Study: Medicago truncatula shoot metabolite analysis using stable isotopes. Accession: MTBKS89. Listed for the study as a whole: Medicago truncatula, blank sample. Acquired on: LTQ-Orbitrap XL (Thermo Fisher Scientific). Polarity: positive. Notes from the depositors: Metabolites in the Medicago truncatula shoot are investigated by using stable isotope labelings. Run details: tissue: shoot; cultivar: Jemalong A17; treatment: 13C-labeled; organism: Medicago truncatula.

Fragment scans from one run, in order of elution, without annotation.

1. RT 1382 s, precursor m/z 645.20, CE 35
282.05 / 4.3
283.18 / 45.7
284.19 / 100.0
285.20 / 79.4
286.22 / 19.6
465.24 / 23.8
466.25 / 17.4
467.37 / 9.4
601.39 / 3.8
602.33 / 6.4
615.31 / 17.4
619.38 / 3.1
628.25 / 4.4
629.32 / 14.6
638.15 / 3.7

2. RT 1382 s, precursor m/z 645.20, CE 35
281.46 / 21.9
282.15 / 71.1
283.22 / 100.0
284.16 / 65.6
285.23 / 24.2
293.11 / 3.2
375.17 / 9.9
463.26 / 22.7
464.24 / 18.7
465.31 / 17.5
466.28 / 3.7
469.34 / 5.4
582.15 / 6.2
595.16 / 5.1
599.29 / 9.2
600.39 / 8.7
601.40 / 6.5
609.38 / 4.2
612.72 / 4.0
613.39 / 4.6
617.40 / 3.4
626.69 / 12.8
627.57 / 14.5

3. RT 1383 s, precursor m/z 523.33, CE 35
186.14 / 5.1
202.19 / 7.1
203.23 / 9.1
204.23 / 9.1
219.32 / 8.2
220.24 / 24.0
221.20 / 47.9
222.18 / 36.4
223.18 / 17.2
224.24 / 3.8
357.24 / 5.8
386.53 / 7.8
387.28 / 57.4
388.17 / 100.0
389.14 / 67.1
390.11 / 20.1
391.12 / 3.1
395.40 / 5.3
479.24 / 5.7
480.23 / 7.7
481.39 / 5.5
489.27 / 5.4
490.23 / 5.5
491.37 / 8.5
492.26 / 15.9
493.16 / 15.3
494.27 / 33.0
505.37 / 5.0
506.32 / 11.1
507.37 / 13.2
508.44 / 6.1

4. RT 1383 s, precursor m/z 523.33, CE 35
184.20 / 7.8
186.27 / 5.4
202.21 / 13.2
203.13 / 12.8
204.09 / 9.3
219.31 / 14.6
220.25 / 53.3
221.26 / 65.0
222.23 / 39.5
223.26 / 14.9
335.14 / 5.3
338.26 / 5.8
379.51 / 7.1
380.37 / 4.8
385.33 / 5.5
386.51 / 31.0
387.32 / 100.0
388.12 / 82.2
389.07 / 46.7
390.18 / 11.1
393.34 / 8.9
395.13 / 4.9
474.47 / 5.1
478.33 / 11.3
479.23 / 28.1
480.31 / 7.3
488.32 / 8.2
489.27 / 5.1
490.34 / 8.8
491.34 / 41.7
492.37 / 54.2
505.31 / 6.0
506.27 / 51.3
507.36 / 15.6
514.79 / 11.7
515.54 / 5.7

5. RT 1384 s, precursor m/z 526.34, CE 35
185.40 / 7.3
186.33 / 6.2
187.23 / 5.7
203.18 / 7.2
204.14 / 14.5
205.30 / 5.5
221.29 / 34.8
222.25 / 51.0
223.19 / 36.7
224.21 / 5.2
275.26 / 7.6
335.23 / 11.6
345.18 / 5.6
358.33 / 4.9
359.40 / 5.5
364.42 / 8.8
387.48 / 7.4
388.28 / 24.7
389.13 / 82.4
390.19 / 58.3
391.09 / 12.9
393.33 / 5.3
395.38 / 43.8
413.40 / 9.6
437.28 / 4.9
480.27 / 13.7
481.45 / 16.4
489.36 / 4.7
490.41 / 4.9
492.45 / 16.6
493.45 / 47.8
494.24 / 100.0
507.40 / 16.0
508.29 / 29.4
509.39 / 6.1
517.02 / 7.2

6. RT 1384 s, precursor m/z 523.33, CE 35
183.23 / 5.6
184.20 / 6.3
185.36 / 6.2
186.35 / 5.6
200.19 / 4.9
201.14 / 6.7
202.27 / 14.1
203.24 / 11.8
204.21 / 4.3
218.20 / 11.1
219.25 / 22.8
220.16 / 46.7
221.23 / 42.3
222.17 / 22.9
223.31 / 5.1
329.16 / 4.4
379.34 / 4.3
385.41 / 15.8
386.20 / 73.2
387.16 / 100.0
388.12 / 42.6
389.09 / 11.2
461.29 / 5.1
476.21 / 5.2
477.36 / 4.4
478.26 / 16.2
479.50 / 8.7
487.34 / 8.4
490.22 / 36.9
491.20 / 51.1
494.33 / 5.5
503.98 / 10.2
505.17 / 55.5
506.06 / 11.6
507.12 / 5.6
513.80 / 8.5

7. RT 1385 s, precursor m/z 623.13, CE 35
271.12 / 100.0
447.22 / 24.2

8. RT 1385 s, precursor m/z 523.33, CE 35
185.21 / 5.8
186.22 / 5.3
202.20 / 5.3
203.16 / 14.5
204.20 / 9.3
205.34 / 3.4
219.19 / 5.6
220.22 / 28.7
221.25 / 50.6
222.27 / 41.3
223.20 / 17.4
224.26 / 3.0
357.26 / 4.7
386.17 / 9.1
387.25 / 78.7
388.11 / 100.0
389.08 / 81.0
390.13 / 24.4
391.10 / 4.1
395.30 / 3.2
480.30 / 4.3
491.29 / 4.5
492.24 / 8.0
493.25 / 6.1
494.33 / 11.7
505.44 / 3.2
506.21 / 4.1
507.15 / 6.2
508.05 / 3.1

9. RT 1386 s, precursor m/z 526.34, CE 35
185.27 / 6.0
186.29 / 11.0
187.26 / 6.2
203.24 / 6.2
204.19 / 16.6
205.25 / 6.8
220.21 / 5.7
221.21 / 31.7
222.22 / 58.8
223.26 / 28.7
224.31 / 7.0
275.22 / 11.0
317.21 / 7.0
333.34 / 3.9
335.16 / 5.7
359.17 / 4.2
364.42 / 6.4
388.05 / 23.1
389.10 / 100.0
390.06 / 65.0
391.11 / 17.8
395.40 / 52.7
397.92 / 3.7
423.55 / 4.2
462.86 / 4.5
480.37 / 10.2
481.33 / 18.7
482.36 / 4.1
490.21 / 4.5
493.18 / 35.4
494.24 / 92.1
495.38 / 4.5
498.34 / 4.6
507.32 / 7.7
508.25 / 25.7
509.36 / 5.0

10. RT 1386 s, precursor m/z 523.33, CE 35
184.25 / 6.8
185.27 / 8.3
186.23 / 3.7
202.03 / 10.8
203.24 / 10.0
204.22 / 6.9
219.27 / 15.6
220.22 / 30.6
221.23 / 53.0
222.30 / 28.3
223.33 / 12.5
357.15 / 4.3
386.16 / 12.1
387.17 / 100.0
388.10 / 85.3
389.09 / 35.2
390.10 / 6.1
461.38 / 3.0
478.19 / 4.6
479.34 / 10.6
480.38 / 3.9
488.46 / 5.0
491.15 / 21.0
492.18 / 18.2
493.17 / 3.9
505.46 / 8.8
506.37 / 14.5
507.26 / 3.9
514.67 / 5.2

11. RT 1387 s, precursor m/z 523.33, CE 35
182.95 / 5.9
184.29 / 10.9
185.18 / 6.3
186.28 / 4.5
200.48 / 7.1
202.32 / 16.3
203.38 / 12.7
204.23 / 5.7
218.14 / 7.3
219.16 / 30.2
220.17 / 53.2
221.14 / 35.5
222.24 / 27.5
223.25 / 10.2
224.40 / 4.6
355.14 / 4.8
356.16 / 8.3
373.68 / 5.2
381.26 / 4.2
385.06 / 11.8
386.11 / 63.7
387.11 / 100.0
388.11 / 61.5
389.15 / 20.6
391.13 / 9.0
462.30 / 7.8
477.27 / 7.8
478.24 / 13.7
479.01 / 5.4
487.02 / 8.9
490.28 / 32.4
491.32 / 23.0
504.74 / 16.4
505.38 / 34.4
506.30 / 8.1
513.82 / 9.8

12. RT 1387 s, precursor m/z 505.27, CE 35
175.12 / 10.6
193.26 / 16.9
211.20 / 52.8
342.98 / 3.2
373.09 / 100.0
442.31 / 3.1
459.30 / 6.2
460.32 / 8.9
461.33 / 3.2
469.35 / 3.9
472.47 / 4.5
473.43 / 7.2
486.59 / 6.2
487.29 / 14.1
488.19 / 3.3
495.98 / 6.8

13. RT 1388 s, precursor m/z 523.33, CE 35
184.20 / 3.3
185.26 / 6.5
186.29 / 5.3
202.36 / 6.8
203.18 / 9.8
204.15 / 9.9
219.35 / 9.8
220.17 / 25.6
221.16 / 44.9
222.20 / 43.2
223.26 / 15.9
357.15 / 4.5
387.23 / 75.5
388.14 / 100.0
389.08 / 76.5
390.07 / 24.5
391.13 / 4.4
395.32 / 6.2
478.21 / 3.3
481.41 / 3.6
491.49 / 3.9
492.38 / 6.1
493.26 / 5.2
494.25 / 17.5
506.14 / 8.3
507.31 / 9.2
508.46 / 5.5

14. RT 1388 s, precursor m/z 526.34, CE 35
184.95 / 5.7
186.20 / 7.9
187.24 / 5.1
203.21 / 5.9
204.23 / 7.8
205.12 / 5.0
221.27 / 26.8
222.26 / 50.3
223.19 / 27.9
224.23 / 12.4
275.09 / 4.3
317.26 / 3.1
335.08 / 10.1
358.21 / 3.6
359.27 / 3.5
387.92 / 17.5
389.02 / 100.0
390.03 / 69.4
391.04 / 22.8
395.37 / 43.2
413.29 / 3.2
480.20 / 8.6
481.40 / 17.1
482.30 / 10.3
490.23 / 4.7
493.40 / 27.8
494.26 / 79.2
507.61 / 12.1
508.41 / 30.2
510.46 / 3.5
517.49 / 4.1

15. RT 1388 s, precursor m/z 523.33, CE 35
184.26 / 5.4
185.24 / 6.9
186.28 / 7.5
201.34 / 3.6
202.17 / 12.6
203.19 / 11.1
204.31 / 11.6
219.09 / 17.0
220.23 / 47.5
221.27 / 48.6
222.21 / 34.9
223.16 / 13.3
387.00 / 97.0
388.10 / 100.0
389.14 / 48.0
390.25 / 13.0
391.39 / 3.8
430.23 / 3.4
454.52 / 3.9
457.87 / 3.5
460.75 / 5.4
462.47 / 3.3
477.56 / 3.7
478.36 / 6.5
479.34 / 18.1
480.41 / 5.3
488.49 / 4.0
491.21 / 8.6
492.31 / 32.4
505.41 / 9.2
506.30 / 37.5
507.51 / 8.2
515.06 / 17.1
515.94 / 4.1

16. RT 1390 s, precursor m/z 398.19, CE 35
127.05 / 28.8
144.94 / 100.0
145.91 / 7.5
232.25 / 9.1
233.22 / 7.6
253.90 / 18.0
256.13 / 10.8
272.07 / 7.2
308.82 / 16.5
309.99 / 8.7
311.08 / 16.0
316.40 / 13.0
320.23 / 6.4
337.08 / 21.3
338.03 / 17.3
339.34 / 6.9
340.28 / 7.3
349.26 / 8.7
350.14 / 10.8
354.25 / 20.1
355.15 / 36.7
356.26 / 15.1
362.46 / 6.2
364.14 / 21.2
366.50 / 7.4
367.30 / 16.8
368.31 / 13.7
369.55 / 7.5
371.47 / 7.6
377.04 / 7.3
381.26 / 56.3
382.21 / 99.8
383.13 / 19.7
383.96 / 14.2
390.60 / 22.4
391.41 / 32.2

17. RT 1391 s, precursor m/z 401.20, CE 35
127.01 / 9.1
129.16 / 6.4
144.99 / 61.2
146.17 / 5.1
215.24 / 7.2
216.45 / 6.2
217.15 / 7.1
233.40 / 4.9
256.06 / 4.8
257.20 / 8.5
277.09 / 5.2
301.15 / 5.5
311.14 / 6.3
313.63 / 9.8
319.22 / 6.9
324.79 / 5.4
336.97 / 7.8
350.13 / 8.9
355.10 / 17.8
356.31 / 36.4
357.30 / 5.7
364.74 / 9.4
365.50 / 9.1
367.25 / 4.8
368.31 / 18.7
369.40 / 11.6
378.41 / 11.8
380.53 / 9.3
382.21 / 32.9
383.21 / 100.0
384.17 / 12.8
385.13 / 9.3
389.01 / 6.2
391.15 / 19.5
391.83 / 27.7
392.79 / 5.8

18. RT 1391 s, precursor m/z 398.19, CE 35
127.05 / 22.3
144.96 / 75.9
146.12 / 5.7
231.42 / 7.8
233.16 / 8.3
235.28 / 6.5
253.08 / 7.4
255.19 / 13.7
275.00 / 8.9
294.05 / 5.9
299.56 / 15.5
309.36 / 12.4
310.29 / 7.4
311.25 / 11.2
312.28 / 9.5
314.63 / 9.4
317.60 / 7.7
335.39 / 10.4
336.27 / 22.4
337.08 / 12.7
339.05 / 8.5
345.17 / 12.0
348.25 / 9.7
352.55 / 14.1
353.32 / 39.6
354.43 / 27.0
356.81 / 9.4
363.04 / 25.8
366.20 / 9.0
367.28 / 11.5
380.31 / 48.8
381.23 / 100.0
382.39 / 16.7
383.21 / 10.6
389.75 / 34.0
390.71 / 9.3

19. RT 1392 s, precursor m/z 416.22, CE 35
127.17 / 8.2
145.08 / 4.4
311.37 / 6.5
312.28 / 6.0
313.37 / 11.8
314.27 / 4.3
326.93 / 11.5
336.78 / 3.8
337.40 / 6.9
344.87 / 17.1
355.20 / 26.8
371.55 / 4.2
372.41 / 9.6
373.27 / 54.8
374.38 / 25.7
375.37 / 3.0
382.06 / 5.9
382.99 / 12.9
385.14 / 4.5
386.27 / 5.0
394.94 / 3.5
399.42 / 11.0
400.67 / 100.0
408.92 / 5.9

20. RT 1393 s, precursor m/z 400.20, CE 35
127.11 / 18.5
145.06 / 84.7
195.13 / 6.1
215.22 / 8.1
231.13 / 6.1
232.21 / 6.7
233.28 / 11.4
254.12 / 5.9
255.47 / 8.1
256.22 / 25.6
275.25 / 6.0
276.24 / 6.6
299.19 / 9.5
309.71 / 17.3
316.96 / 7.0
336.49 / 9.3
337.40 / 15.3
338.46 / 6.7
353.14 / 7.2
354.27 / 23.9
355.41 / 31.8
357.15 / 7.3
363.16 / 10.3
364.34 / 19.0
366.39 / 10.4
367.37 / 14.7
368.26 / 13.7
371.59 / 8.0
380.08 / 10.1
381.36 / 71.9
382.23 / 100.0
383.54 / 41.4
384.68 / 9.8
390.11 / 6.9
391.08 / 32.2
391.83 / 6.0

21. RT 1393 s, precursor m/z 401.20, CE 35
127.10 / 26.4
129.09 / 9.3
144.99 / 92.7
195.20 / 9.2
216.29 / 9.5
233.14 / 11.5
236.85 / 11.1
239.28 / 11.0
254.93 / 12.5
256.42 / 13.4
257.23 / 16.2
278.45 / 11.1
282.85 / 9.5
310.87 / 26.5
312.11 / 15.5
336.44 / 10.6
337.45 / 13.0
338.56 / 37.1
339.45 / 9.3
340.24 / 9.1
345.86 / 9.1
355.25 / 38.6
356.36 / 27.0
364.33 / 12.2
365.21 / 17.7
367.99 / 19.5
369.05 / 21.4
377.87 / 15.2
380.18 / 12.2
381.39 / 12.6
382.52 / 100.0
383.27 / 100.0
384.54 / 37.9
385.54 / 9.1
391.57 / 46.8
392.49 / 28.5

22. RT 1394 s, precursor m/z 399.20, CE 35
127.07 / 10.9
145.04 / 49.0
199.16 / 6.4
231.35 / 7.0
232.82 / 9.6
255.18 / 24.2
261.29 / 6.5
275.26 / 7.7
298.51 / 7.9
299.39 / 9.4
309.56 / 14.3
311.31 / 9.8
317.21 / 10.1
326.97 / 7.9
330.38 / 7.9
335.28 / 17.9
336.09 / 8.9
337.27 / 14.1
338.26 / 6.5
339.24 / 14.0
345.24 / 12.9
352.33 / 6.8
353.34 / 100.0
354.30 / 35.8
362.42 / 6.6
363.31 / 41.7
366.02 / 7.5
367.21 / 18.2
368.35 / 7.4
380.42 / 54.1
381.28 / 89.4
382.25 / 13.2
383.23 / 17.4
386.87 / 8.9
389.34 / 13.7
390.21 / 19.1

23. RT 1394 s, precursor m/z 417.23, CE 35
127.07 / 3.9
249.32 / 5.2
256.18 / 5.4
288.15 / 4.1
308.28 / 4.9
311.36 / 8.2
312.35 / 10.1
313.28 / 5.5
320.77 / 4.1
325.94 / 25.3
327.18 / 4.5
328.15 / 7.1
329.28 / 3.6
336.98 / 3.8
343.67 / 16.4
353.64 / 6.3
354.37 / 8.0
355.29 / 14.3
357.26 / 3.8
359.73 / 3.9
360.45 / 4.4
363.61 / 5.5
371.08 / 18.9
372.30 / 58.0
373.42 / 41.1
374.32 / 7.5
381.48 / 8.0
382.37 / 8.9
384.15 / 12.3
385.13 / 17.2
386.87 / 5.0
387.63 / 3.9
398.71 / 10.9
399.69 / 100.0
400.97 / 5.2
408.02 / 22.8

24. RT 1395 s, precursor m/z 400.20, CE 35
127.17 / 10.7
145.07 / 59.0
209.97 / 9.8
215.12 / 8.9
233.31 / 11.1
238.26 / 8.9
254.08 / 13.1
256.07 / 26.5
272.33 / 7.8
276.12 / 7.5
309.19 / 13.7
313.33 / 9.7
319.32 / 12.6
326.58 / 17.8
337.27 / 39.5
345.86 / 9.3
352.02 / 12.7
353.25 / 19.0
354.23 / 44.8
355.19 / 40.5
356.32 / 9.2
363.15 / 19.7
364.24 / 41.7
365.29 / 8.0
367.13 / 16.5
368.19 / 25.0
372.18 / 9.2
376.34 / 11.4
380.26 / 16.3
381.54 / 86.2
382.27 / 100.0
383.03 / 25.3
387.81 / 9.4
390.50 / 36.4
391.28 / 24.5
400.18 / 10.0

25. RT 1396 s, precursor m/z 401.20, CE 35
145.10 / 27.3
215.19 / 9.0
233.28 / 9.9
239.26 / 7.6
254.39 / 6.7
255.14 / 8.4
257.15 / 11.0
277.22 / 7.9
309.38 / 6.4
310.79 / 12.9
311.98 / 9.3
316.62 / 5.9
317.33 / 6.4
320.10 / 8.6
338.24 / 10.0
340.15 / 5.7
350.32 / 6.4
352.33 / 5.7
354.60 / 11.3
355.29 / 24.5
356.14 / 21.1
357.15 / 7.3
359.12 / 6.3
360.18 / 5.6
365.23 / 15.9
368.16 / 11.5
369.18 / 23.5
372.40 / 6.4
378.21 / 6.2
380.17 / 9.1
381.15 / 19.3
382.39 / 55.2
383.24 / 100.0
384.50 / 19.0
391.55 / 14.6
392.54 / 12.6

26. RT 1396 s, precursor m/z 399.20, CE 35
144.98 / 12.5
211.24 / 3.4
214.25 / 3.4
255.15 / 6.6
261.91 / 3.4
275.05 / 3.6
284.28 / 3.6
299.40 / 6.4
308.98 / 6.3
310.13 / 8.0
311.22 / 3.6
312.23 / 5.3
320.21 / 3.4
335.36 / 6.5
336.32 / 9.6
345.16 / 8.2
351.49 / 3.5
353.19 / 100.0
354.30 / 52.1
355.31 / 5.9
358.58 / 4.4
361.98 / 5.2
363.17 / 25.0
364.04 / 3.7
365.38 / 3.9
366.28 / 3.7
367.25 / 4.7
369.04 / 5.2
378.53 / 3.2
379.23 / 3.1
380.65 / 40.5
381.37 / 47.2
382.36 / 10.0
383.04 / 3.4
389.51 / 7.9
390.32 / 14.9

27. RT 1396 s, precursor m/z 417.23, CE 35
127.20 / 8.5
265.37 / 6.0
297.11 / 4.1
311.23 / 5.3
312.49 / 5.3
313.26 / 7.6
326.09 / 12.8
328.90 / 7.1
331.43 / 4.1
332.70 / 4.3
335.57 / 3.8
343.65 / 33.0
346.96 / 7.3
349.06 / 6.5
354.17 / 8.2
355.28 / 27.0
356.36 / 12.4
358.98 / 6.3
364.18 / 6.0
365.93 / 3.9
371.26 / 33.1
372.31 / 61.5
373.33 / 26.2
374.51 / 5.6
379.41 / 4.6
382.03 / 8.8
384.21 / 27.1
385.21 / 22.1
387.11 / 6.3
389.44 / 4.8
394.48 / 5.5
396.07 / 4.8
399.20 / 100.0
400.02 / 55.0
401.03 / 13.1
408.42 / 19.8

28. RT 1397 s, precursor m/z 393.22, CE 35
149.15 / 7.5
239.18 / 20.6
240.20 / 12.6
256.93 / 4.3
338.96 / 19.8
340.08 / 12.1
348.21 / 4.0
349.33 / 8.7
350.40 / 3.4
356.36 / 9.8
357.02 / 64.0
358.01 / 42.8
360.30 / 3.2
374.39 / 26.4
375.06 / 100.0
376.02 / 58.6

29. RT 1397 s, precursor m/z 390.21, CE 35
219.11 / 3.2
236.26 / 3.5
237.14 / 30.8
255.20 / 6.6
327.29 / 5.4
335.96 / 4.4
337.13 / 26.6
345.08 / 4.9
354.06 / 14.3
354.91 / 82.9
357.21 / 3.4
358.31 / 3.1
371.47 / 9.0
372.33 / 48.7
373.00 / 100.0
380.81 / 4.9

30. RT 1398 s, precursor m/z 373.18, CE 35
132.14 / 4.7
220.89 / 4.3
238.08 / 6.0
239.13 / 54.5
257.02 / 10.8
321.23 / 4.1
329.06 / 3.5
330.17 / 3.5
331.38 / 3.7
338.35 / 6.6
339.09 / 31.1
340.18 / 4.4
341.13 / 5.4
342.19 / 13.1
343.16 / 6.4
355.53 / 6.0
356.21 / 19.9
356.97 / 100.0
358.41 / 7.5
365.90 / 5.1

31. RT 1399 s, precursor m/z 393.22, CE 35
239.16 / 19.8
240.13 / 11.5
257.07 / 4.0
338.98 / 18.5
340.07 / 10.8
348.34 / 3.2
349.31 / 6.0
350.31 / 3.4
356.91 / 69.9
357.98 / 39.0
374.43 / 18.9
375.09 / 100.0
375.99 / 50.2

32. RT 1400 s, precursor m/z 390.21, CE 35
236.16 / 5.4
237.17 / 26.4
255.06 / 5.4
336.51 / 10.4
337.26 / 14.0
353.50 / 3.6
354.85 / 75.7
371.50 / 4.3
372.22 / 23.8
372.95 / 100.0

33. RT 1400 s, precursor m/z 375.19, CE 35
132.06 / 4.0
221.02 / 4.4
238.15 / 12.9
239.11 / 60.1
256.67 / 7.6
257.31 / 7.5
261.52 / 3.3
284.94 / 5.3
287.15 / 3.1
291.28 / 8.1
311.02 / 3.7
312.22 / 4.7
314.38 / 3.1
315.46 / 4.7
321.18 / 3.5
328.55 / 4.0
329.30 / 6.9
330.20 / 9.1
331.45 / 3.4
337.88 / 5.1
339.01 / 49.4
340.41 / 3.3
342.09 / 49.0
343.31 / 16.3
354.30 / 5.6
355.56 / 7.2
356.46 / 44.6
357.10 / 100.0
358.31 / 15.9
359.29 / 4.0
365.55 / 8.3
366.50 / 4.1

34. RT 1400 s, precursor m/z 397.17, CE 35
308.30 / 5.4
351.26 / 53.3
352.26 / 100.0
353.26 / 10.4

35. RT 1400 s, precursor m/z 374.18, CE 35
131.10 / 3.3
220.03 / 4.9
237.31 / 8.7
238.13 / 62.4
255.98 / 12.1
320.13 / 3.4
337.96 / 37.0
340.18 / 3.2
341.15 / 11.0
342.16 / 5.6
355.23 / 15.9
355.97 / 100.0
357.15 / 3.2
357.98 / 3.6

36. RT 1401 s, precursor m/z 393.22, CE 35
239.16 / 17.9
240.18 / 11.1
257.04 / 4.4
339.11 / 14.3
340.11 / 9.4
349.26 / 6.2
356.37 / 8.1
357.03 / 49.6
357.99 / 31.9
374.90 / 100.0
375.94 / 45.8

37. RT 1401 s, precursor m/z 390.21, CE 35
236.28 / 5.3
237.13 / 23.8
255.16 / 4.7
336.36 / 6.9
337.10 / 16.9
354.21 / 16.3
354.92 / 57.4
371.90 / 22.0
372.98 / 100.0

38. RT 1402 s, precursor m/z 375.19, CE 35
132.13 / 4.0
231.07 / 3.2
232.19 / 3.0
238.11 / 12.2
239.21 / 48.3
250.37 / 3.1
257.12 / 7.7
311.96 / 3.1
313.48 / 5.0
317.95 / 3.2
321.27 / 3.8
329.19 / 4.0
330.60 / 4.0
331.46 / 5.8
339.09 / 30.1
342.13 / 48.3
343.32 / 15.1
351.31 / 3.7
356.26 / 11.7
357.04 / 100.0
358.20 / 7.3
359.54 / 5.8
366.03 / 3.3
366.72 / 3.1

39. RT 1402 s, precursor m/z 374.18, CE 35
130.99 / 3.5
132.09 / 4.0
220.22 / 3.7
237.99 / 75.0
256.00 / 11.9
320.25 / 3.5
337.34 / 5.7
338.13 / 35.9
341.24 / 15.0
342.29 / 6.6
355.21 / 21.6
355.94 / 100.0

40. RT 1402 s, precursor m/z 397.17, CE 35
308.31 / 6.8
351.35 / 59.4
352.27 / 100.0
353.25 / 10.1
